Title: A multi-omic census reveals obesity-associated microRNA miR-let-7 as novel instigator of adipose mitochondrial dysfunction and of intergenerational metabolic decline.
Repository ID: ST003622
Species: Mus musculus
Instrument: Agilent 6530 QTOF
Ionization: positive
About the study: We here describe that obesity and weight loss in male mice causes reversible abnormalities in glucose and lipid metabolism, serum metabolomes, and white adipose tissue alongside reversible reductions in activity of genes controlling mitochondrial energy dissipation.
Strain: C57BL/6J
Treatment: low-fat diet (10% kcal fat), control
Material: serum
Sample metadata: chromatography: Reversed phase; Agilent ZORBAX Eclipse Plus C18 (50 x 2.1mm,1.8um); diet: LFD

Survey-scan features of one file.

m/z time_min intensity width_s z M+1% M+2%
180.066 4.50 1.5e4 2 1 12 -
279.170 4.50 6.5e3 2 1 20 -
105.034 4.50 5.9e3 2 - - -
520.333 4.51 1.5e4 2 1 25 5
298.164 4.53 5.3e3 2 - - -
534.311 4.55 1.0e4 2 1 23 5
564.359 4.56 8.9e3 2 1 27 -
977.244 4.56 6.1e3 3 2 83 -
176.038 4.57 1.7e4 2 - - -
224.041 4.57 1.3e4 2 - - -
977.491 4.57 6.7e3 3 - - -
134.028 4.57 4.7e3 2 - - -
754.523 4.58 1.4e4 2 3 73 -
210.111 4.58 1.3e4 2 1 12 -
905.229 4.58 1.3e4 2 1 12 -
905.427 4.58 1.2e4 3 - - -
754.358 4.58 1.0e4 2 3 121 -
905.028 4.58 9.0e3 3 1 33 -
905.628 4.58 8.9e3 3 - - -
905.828 4.58 6.0e3 2 - - -
170.117 4.58 4.9e3 2 - - -
754.189 4.58 4.5e3 2 - - -
271.116 4.59 5.7e3 2 - - -
608.385 4.61 6.7e3 2 1 31 -
263.069 4.61 9.1e4 2 1 10 -
285.051 4.61 1.9e4 2 1 12 -
525.128 4.61 1.2e4 2 1 21 -
116.071 4.61 4.2e3 3 - - -
226.106 4.62 5.1e3 3 - - -
316.213 4.64 6.0e3 3 1 18 -
319.140 4.65 7.8e3 2 1 20 -
652.411 4.65 4.3e3 2 1 33 -
941.457 4.66 4.3e3 2 2 108 -
427.198 4.67 8.1e3 2 1 32 7
260.186 4.67 4.1e4 2 1 14 -
194.082 4.68 2.3e4 2 - - -
137.133 4.68 5.0e3 4 1 15 -
251.105 4.69 4.6e3 2 - - -
174.112 4.70 1.0e4 2 1 10 -
614.345 4.70 5.1e3 2 2 68 -
